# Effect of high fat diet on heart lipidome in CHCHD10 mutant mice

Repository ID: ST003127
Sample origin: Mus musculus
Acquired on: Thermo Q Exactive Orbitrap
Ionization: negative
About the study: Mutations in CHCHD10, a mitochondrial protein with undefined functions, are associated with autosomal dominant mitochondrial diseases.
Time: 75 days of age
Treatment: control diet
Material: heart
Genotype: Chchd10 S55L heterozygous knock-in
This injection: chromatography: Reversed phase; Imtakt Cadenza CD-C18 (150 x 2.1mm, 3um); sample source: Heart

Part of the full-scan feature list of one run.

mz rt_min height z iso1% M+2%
899.4616 12.25 6.5e4 1 63 21
967.4490 12.25 6.0e4 1 54 -
889.4626 12.25 5.4e4 1 51 -
868.4214 12.25 5.0e4 1 49 -
853.4639 12.25 4.2e4 - - -
854.4800 12.27 2.6e5 1 46 10
973.4665 12.27 7.5e4 1 53 -
895.4494 12.27 4.5e4 1 61 44
921.4528 12.27 4.3e4 - - -
990.4550 12.27 4.2e4 1 55 -
843.5199 12.41 1.9e5 1 53 17
574.4520 12.45 1.1e5 1 40 -
626.5128 12.47 5.1e4 1 31 -
915.4803 12.51 4.9e4 1 53 -
852.4816 12.56 1.4e5 1 45 -
920.4696 12.56 6.1e4 - - -
869.5357 12.58 1.2e5 1 53 18
650.9507 12.66 4.7e4 1 36 31
949.5088 12.68 9.5e4 1 49 20
618.4782 12.72 2.0e5 1 38 9
283.2646 12.74 8.0e4 1 22 -
872.5467 12.76 7.6e4 1 57 18
822.5304 12.76 5.0e4 1 33 -
805.4889 12.76 4.6e4 - - -
574.4520 12.80 1.8e5 1 35 7
793.5040 12.80 4.5e4 - - -
1370.7820 12.82 1.7e5 1 66 37
855.5055 12.82 1.6e5 1 63 -
757.5044 12.82 5.1e4 1 45 -
795.5199 12.84 1.8e5 1 46 14
806.4998 12.99 1.6e5 1 53 17
922.5626 13.01 2.6e5 1 57 19
887.5076 13.03 7.9e4 1 58 17
990.5497 13.03 4.4e4 1 60 22
904.4982 13.05 4.4e4 1 52 -
857.5202 13.07 4.0e5 1 48 15
717.4727 13.07 6.0e4 1 44 -
845.5357 13.11 9.8e4 1 49 16
947.5052 13.13 1.9e5 1 53 -
1015.4937 13.13 4.5e4 - - -
1235.6899 13.15 5.4e4 1 90 -
1167.7029 13.17 3.0e5 1 65 24
798.5308 13.17 1.2e5 1 52 15
719.4884 13.21 7.7e4 1 44 -
1219.6946 13.25 8.3e4 1 57 24
907.5375 13.25 6.1e4 1 68 15
1151.7081 13.27 4.1e5 1 66 24
743.4885 13.27 1.5e5 1 47 -
761.5467 13.29 6.6e4 1 42 13
916.5341 13.29 6.4e4 1 57 16
645.5112 13.32 9.0e4 1 44 10
869.5360 13.32 7.5e4 1 64 -
793.5044 13.34 4.7e4 1 63 -
784.4938 13.36 1.6e5 - - -
856.5152 13.44 1.1e5 - - -
1193.7182 13.46 5.5e4 1 73 27
813.4915 13.48 1.4e5 1 44 12
881.4796 13.48 4.7e4 1 56 -
822.5325 13.50 2.9e5 1 49 -
821.5356 13.52 1.8e5 - - -
890.5201 13.52 5.2e4 1 46 -
1177.7236 13.56 1.1e5 1 75 33
795.5196 13.58 4.8e5 1 58 16
1474.8293 13.58 2.1e5 1 83 38
863.5074 13.58 6.1e4 1 54 -
652.4569 13.62 6.4e4 1 39 -
892.5337 13.64 1.6e5 1 52 18
966.5488 13.64 1.5e5 1 62 19
841.5362 13.64 9.9e4 1 54 14
915.5522 13.64 9.3e4 1 40 -
904.5126 13.64 7.1e4 1 49 -
983.5387 13.64 4.5e4 - - -
883.5336 13.66 4.1e5 1 37 10
960.5205 13.66 5.7e4 1 46 21
1034.5369 13.66 5.6e4 1 58 -
785.4970 13.68 8.2e4 - - -
849.5491 13.72 2.3e5 - - -
949.5077 13.72 9.6e4 1 54 -
901.5430 13.72 4.4e4 1 64 -
837.4912 13.74 1.9e5 1 52 -
854.4813 13.74 9.5e4 - - -
916.5320 13.76 7.9e4 - - -
905.4783 13.76 6.6e4 1 47 -
834.5087 13.80 9.8e4 1 56 18
719.5356 13.82 2.5e5 1 46 15
743.4885 13.82 6.4e4 - - -
787.5232 13.85 4.9e4 1 72 26
722.4991 13.89 5.4e4 1 36 -
907.5357 13.91 3.3e5 1 65 17
975.5240 13.91 4.9e4 - - -
917.5359 13.91 4.9e4 - - -
848.5458 13.93 4.7e5 - - -
941.4735 13.95 7.4e4 1 53 -
775.5313 13.95 5.8e4 - - -
986.4520 13.95 5.0e4 - - -
991.4540 13.95 4.3e4 - - -
907.4937 13.96 4.9e5 1 50 16
901.4765 13.96 1.9e5 1 48 21
975.4799 13.96 1.8e5 1 46 12
891.4790 13.96 1.4e5 - - -
1544.0424 13.96 1.3e5 1 91 44
992.4694 13.96 1.0e5 - - -
923.4664 13.96 9.9e4 - - -
870.4355 13.96 9.7e4 1 78 -
869.4897 13.96 7.7e4 1 46 -
914.4559 13.96 6.8e4 1 52 59
898.4689 13.96 5.6e4 1 85 35
982.4416 13.96 5.3e4 - - -
918.4661 13.96 4.7e4 - - -
1037.4510 13.98 7.1e4 1 60 -
1043.4659 13.98 7.1e4 1 35 -
588.4668 14.00 3.4e5 1 35 6
924.4835 14.00 1.9e5 1 47 18
969.4637 14.00 1.3e5 1 53 22
855.4783 14.00 1.2e5 - - -
1567.0313 14.00 6.4e4 1 61 -
912.4467 14.00 5.8e4 - - -
872.4745 14.00 5.7e4 1 49 -
829.4790 14.02 2.7e5 1 46 36
897.4660 14.02 1.0e5 - - -
892.4789 14.02 7.8e4 1 39 -
913.4525 14.02 6.0e4 - - -
993.4726 14.02 6.0e4 - - -
965.4514 14.02 4.8e4 - - -
896.4683 14.06 6.6e4 - - -
871.5502 14.08 9.1e4 1 60 -
828.4806 14.10 1.6e5 - - -
748.5132 14.10 9.6e4 1 50 -
813.5381 14.12 2.6e5 - - -
762.5403 14.14 1.6e5 1 48 11
735.5214 14.14 7.6e4 1 52 35
830.5275 14.14 6.4e4 - - -
685.5254 14.14 4.7e4 - - -
798.5294 14.16 3.4e5 1 51 12
1095.5126 14.18 1.1e5 1 42 -
949.5084 14.18 1.0e5 1 73 -
786.5065 14.18 6.8e4 1 77 -
1068.4909 14.18 6.3e4 1 32 33
864.5324 14.20 4.8e5 1 59 43
959.5372 14.20 3.9e5 1 56 -
932.5204 14.20 2.1e5 1 51 46
1004.5188 14.20 2.0e5 1 61 21
1027.5247 14.20 1.9e5 1 53 17
1078.5232 14.20 1.8e5 1 54 28
958.5217 14.20 1.8e5 - - -
926.5312 14.20 1.7e5 1 56 17
1072.5052 14.20 1.3e5 1 59 31
976.5293 14.20 1.0e5 1 54 -
1026.5089 14.20 9.8e4 - - -
1000.5051 14.20 9.5e4 - - -
922.4848 14.20 8.3e4 - - -
994.5220 14.20 7.9e4 1 52 -
1022.4895 14.20 6.8e4 1 80 56
1089.4928 14.20 6.1e4 - - -
988.5393 14.20 5.9e4 1 93 56
1002.5068 14.20 5.7e4 - - -
1021.5059 14.20 5.6e4 - - -
1146.5122 14.20 5.2e4 1 63 -
875.4761 14.20 5.1e4 - - -
1044.5145 14.20 4.9e4 1 61 -
1019.4942 14.20 4.8e4 1 87 -
1163.4998 14.20 4.8e4 - - -
1157.4823 14.20 4.6e4 1 69 -
875.4938 14.20 4.4e4 - - -
814.5405 14.22 2.1e5 1 42 20
854.4964 14.22 1.6e5 1 40 -
1140.4941 14.22 7.4e4 1 57 -
1017.4944 14.22 6.3e4 - - -
1090.4804 14.22 5.3e4 1 56 49
218.6425 14.22 5.2e4 - - -
1015.6397 14.22 5.2e4 1 60 -
875.6525 14.22 5.1e4 - - -
1094.4953 14.22 5.0e4 - - -
808.5056 14.24 1.9e5 1 34 -
749.5451 14.24 5.8e4 1 41 -
1062.5035 14.24 5.5e4 1 88 -
271.0545 14.24 4.3e4 - - -
878.5728 14.26 1.0e5 - - -
820.5153 14.26 8.8e4 - - -
880.5092 14.26 6.1e4 - - -
961.5453 14.26 6.1e4 - - -
1001.5099 14.26 5.2e4 - - -
795.5175 14.32 2.0e5 1 57 -
734.4762 14.32 1.3e5 1 49 -
1024.4213 14.32 6.9e4 1 79 -
632.4926 14.34 1.0e5 1 46 -
1072.4509 14.34 4.3e4 - - -
1009.4728 14.36 1.3e5 - - -
998.4474 14.36 9.3e4 1 73 87
841.5356 14.36 8.9e4 1 43 -
1129.4699 14.36 7.5e4 1 61 -
957.4416 14.36 7.3e4 - - -
958.4699 14.36 6.5e4 - - -
1092.4110 14.36 4.9e4 1 87 -
931.4497 14.36 4.4e4 - - -
1027.4290 14.36 4.2e4 - - -
987.4770 14.38 2.7e5 1 61 21
915.4778 14.38 2.6e5 1 53 55
1010.4809 14.38 2.6e5 1 50 24
1061.4816 14.38 2.2e5 1 51 20
1055.4628 14.38 1.5e5 1 60 34
977.4773 14.38 1.5e5 1 45 -
955.4906 14.38 1.0e5 1 53 -
214.3820 14.38 9.4e4 - - -
971.4967 14.38 7.5e4 1 62 -
1027.4745 14.38 7.4e4 - - -
1077.4556 14.38 7.1e4 - - -
947.4850 14.38 5.1e4 - - -
1068.4405 14.38 4.6e4 - - -
589.4701 14.38 4.6e4 - - -
793.5017 14.40 1.1e5 1 51 -
1002.4484 14.40 8.6e4 1 60 -
956.4394 14.40 7.2e4 - - -
1123.4498 14.40 7.2e4 - - -
959.4404 14.40 6.4e4 1 66 68
1004.4660 14.40 5.2e4 1 71 -
473.2820 14.40 4.9e4 - - -
1146.4534 14.40 4.8e4 - - -
633.8850 14.40 4.6e4 - - -
1071.4386 14.40 4.6e4 - - -
299.9184 14.40 4.4e4 - - -
921.4900 14.40 4.2e4 - - -
983.4625 14.42 1.1e5 1 53 -
602.8917 14.42 4.6e4 - - -
588.4667 14.43 1.3e5 - - -
892.5317 14.43 1.1e5 1 70 -
1078.4678 14.43 1.1e5 1 51 -
634.8815 14.43 8.8e4 1 42 -
736.4929 14.45 2.6e5 1 55 19
997.5134 14.45 4.4e4 - - -
878.4962 14.47 7.3e4 1 62 -
1028.4682 14.47 6.8e4 - - -
826.5556 14.49 1.9e5 1 50 16
1081.4804 14.49 1.2e5 1 69 12
984.4847 14.49 7.3e4 - - -
1103.4697 14.49 7.3e4 - - -
1019.5094 14.51 5.2e5 1 55 20
941.4874 14.51 2.4e5 - - -
1035.4831 14.51 1.1e5 - - -
768.4975 14.51 9.7e4 - - -
220.8859 14.51 7.6e4 - - -
981.5058 14.51 6.9e4 1 69 -
1026.4663 14.51 6.8e4 - - -
747.5573 14.51 5.8e4 - - -
1025.4624 14.51 5.1e4 - - -
1013.4925 14.53 2.4e5 1 58 20
967.4958 14.53 2.0e5 - - -
848.5453 14.53 2.0e5 1 50 -
1087.4961 14.53 1.8e5 1 59 23
1036.4982 14.53 1.8e5 1 53 -
248.9217 14.53 1.0e5 - - -
1104.4835 14.53 9.9e4 1 50 -
1288.7364 14.53 8.7e4 1 61 -
813.5394 14.53 7.1e4 - - -
982.4534 14.53 6.5e4 - - -
1030.4811 14.53 6.2e4 - - -
1166.9911 14.53 5.9e4 - - -
1098.4668 14.53 5.9e4 - - -
1053.4926 14.53 5.2e4 - - -
1271.7476 14.55 3.2e5 1 62 26
828.4803 14.55 2.7e5 1 54 -
1003.4947 14.55 1.1e5 1 58 -
896.4669 14.55 9.2e4 1 52 23
1051.4485 14.55 7.3e4 - - -
1261.7194 14.55 7.2e4 1 51 58
1050.4398 14.55 6.8e4 - - -
985.4599 14.55 6.3e4 1 63 -
1053.4446 14.55 4.7e4 - - -
1149.4675 14.55 4.6e4 1 63 -
913.4569 14.55 4.2e4 - - -
1155.4847 14.57 5.6e4 1 64 -
1118.4293 14.57 4.8e4 1 67 -
1172.4703 14.57 4.6e4 - - -
845.4703 14.59 1.1e5 1 47 -
889.5210 14.59 7.6e4 - - -
1339.7350 14.59 6.4e4 - - -
797.5346 14.61 3.3e5 - - -
791.5187 14.61 1.6e5 - - -
759.5190 14.61 1.1e5 - - -
910.5053 14.61 8.5e4 1 44 -
764.4998 14.61 6.9e4 1 55 42
909.5521 14.63 2.5e5 1 54 20
842.5157 14.63 2.4e5 1 44 14
924.5764 14.63 1.1e5 1 48 20
446.3766 14.67 7.4e4 1 39 -
902.5830 14.71 5.9e4 - - -
968.5638 14.71 4.4e4 1 61 -
804.4806 14.73 9.6e4 1 47 -
986.4811 14.73 9.0e4 1 70 37
872.4674 14.73 4.2e4 - - -
1037.4862 14.75 1.1e5 - - -
891.4787 14.75 1.0e5 1 46 40
693.4712 14.75 6.4e4 1 47 -
837.5472 14.75 5.4e4 - - -
918.4963 14.77 3.5e5 1 42 20
969.4927 14.77 2.4e5 1 62 -
963.4768 14.77 1.1e5 1 56 -
1031.4626 14.77 8.4e4 1 49 -
1004.1866 14.77 6.2e4 1 55 -
959.4674 14.77 5.1e4 1 54 -
1054.4686 14.77 4.5e4 - - -
868.5294 14.79 4.7e5 1 56 19
900.5764 14.79 3.3e5 1 68 -
936.5218 14.79 1.7e5 1 45 -
1589.0621 14.79 5.8e4 1 72 -
930.5014 14.81 5.2e4 1 73 -
964.5395 14.83 6.7e4 1 60 -
1122.5125 14.83 4.8e4 - - -
934.5216 14.85 1.7e5 - - -
1003.5246 14.85 1.6e5 1 55 27
1048.5057 14.85 1.3e5 - - -
843.5332 14.85 9.9e4 - - -
819.5414 14.85 6.3e4 - - -
1467.9728 14.85 4.6e4 - - -
904.5315 14.85 4.5e4 - - -
1367.9793 14.85 4.2e4 - - -
980.5190 14.87 2.0e5 1 65 23
790.5430 14.87 1.1e5 1 57 -
998.4893 14.87 1.1e5 1 65 41
830.4953 14.87 1.0e5 1 56 -
1055.5298 14.87 9.6e4 1 41 -
1066.4796 14.87 8.4e4 1 50 34
235.9257 14.87 7.5e4 - - -
212.6426 14.87 5.7e4 - - -
1032.5289 14.87 4.4e4 - - -
1039.4956 14.87 4.2e4 - - -
840.5321 14.89 5.2e5 1 56 -
908.5187 14.89 1.9e5 1 44 -
740.5206 14.89 7.5e4 1 39 -
943.4940 14.89 7.4e4 - - -
917.4891 14.89 7.3e4 - - -
976.5036 14.89 7.2e4 - - -
1071.5113 14.89 6.7e4 1 70 -
898.4854 14.89 5.7e4 - - -
986.5351 14.90 5.3e5 1 49 -
935.5371 14.90 3.4e5 1 41 -
719.4873 14.90 2.9e5 - - -
1002.5101 14.90 9.2e4 - - -
695.4658 14.90 9.1e4 1 41 -
989.4941 14.90 8.7e4 - - -
1063.4942 14.90 7.2e4 1 67 70
1057.4805 14.90 6.4e4 1 50 -
991.6401 14.90 5.7e4 - - -
1054.5230 14.92 1.3e5 - - -
1012.4964 14.92 8.8e4 - - -
921.5576 14.92 8.6e4 - - -
1038.4924 14.92 6.3e4 - - -
1116.4916 14.92 5.2e4 1 74 -
911.5199 14.92 5.1e4 - - -
1070.4966 14.92 5.0e4 - - -
844.5355 14.92 4.2e4 - - -
944.5110 14.94 2.6e5 1 50 -
995.5089 14.94 2.1e5 1 62 37
1049.5102 14.94 7.3e4 - - -
720.4901 14.96 1.2e5 - - -
895.5351 14.96 5.7e4 1 60 -
859.6027 14.96 5.1e4 - - -
1592.0689 15.00 7.6e4 1 89 48
808.5500 15.00 6.1e4 - - -
1011.4831 15.00 5.9e4 - - -
1110.2912 15.00 4.2e4 - - -
710.4770 15.02 1.1e5 1 31 -
944.5633 15.02 1.0e5 1 48 26
936.5220 15.02 1.0e5 - - -
814.5204 15.02 5.7e4 1 71 -
769.5031 15.04 4.4e5 1 45 -
960.5218 15.04 7.0e4 - - -
900.4904 15.04 5.5e4 - - -
906.4684 15.04 5.2e4 1 61 -
977.5087 15.04 4.8e4 - - -
1542.0555 15.04 4.8e4 1 78 47
892.5321 15.06 2.4e5 1 46 -
844.4669 15.06 1.6e5 1 43 36
871.4860 15.08 4.1e5 1 54 14
922.4836 15.08 3.3e5 1 58 25
916.4655 15.08 1.4e5 1 57 -
939.4737 15.08 1.2e5 1 54 24
849.5054 15.08 1.1e5 - - -
984.4530 15.08 9.2e4 1 65 26
884.4874 15.08 9.1e4 1 39 -
870.4699 15.08 8.7e4 - - -
813.4909 15.08 8.2e4 - - -
764.5237 15.08 6.2e4 1 56 -
938.4570 15.08 5.7e4 - - -
1052.4419 15.08 5.6e4 - - -
1007.4596 15.08 5.3e4 1 55 -
790.5026 15.10 5.4e5 1 54 22
543.4380 15.10 3.5e5 1 49 12
526.4476 15.10 3.0e5 1 53 11
516.4188 15.10 1.4e5 1 52 28
990.4677 15.10 1.2e5 1 57 -
912.4534 15.10 6.6e4 1 52 55
765.5771 15.10 6.4e4 1 38 -
1574.0215 15.10 4.9e4 1 126 74
1002.4289 15.10 4.3e4 - - -
812.4861 15.12 8.0e4 - - -
934.4392 15.12 4.2e4 - - -
780.4802 15.14 1.5e5 1 54 -
848.4677 15.14 9.1e4 1 39 -
832.5142 15.16 1.5e5 - - -
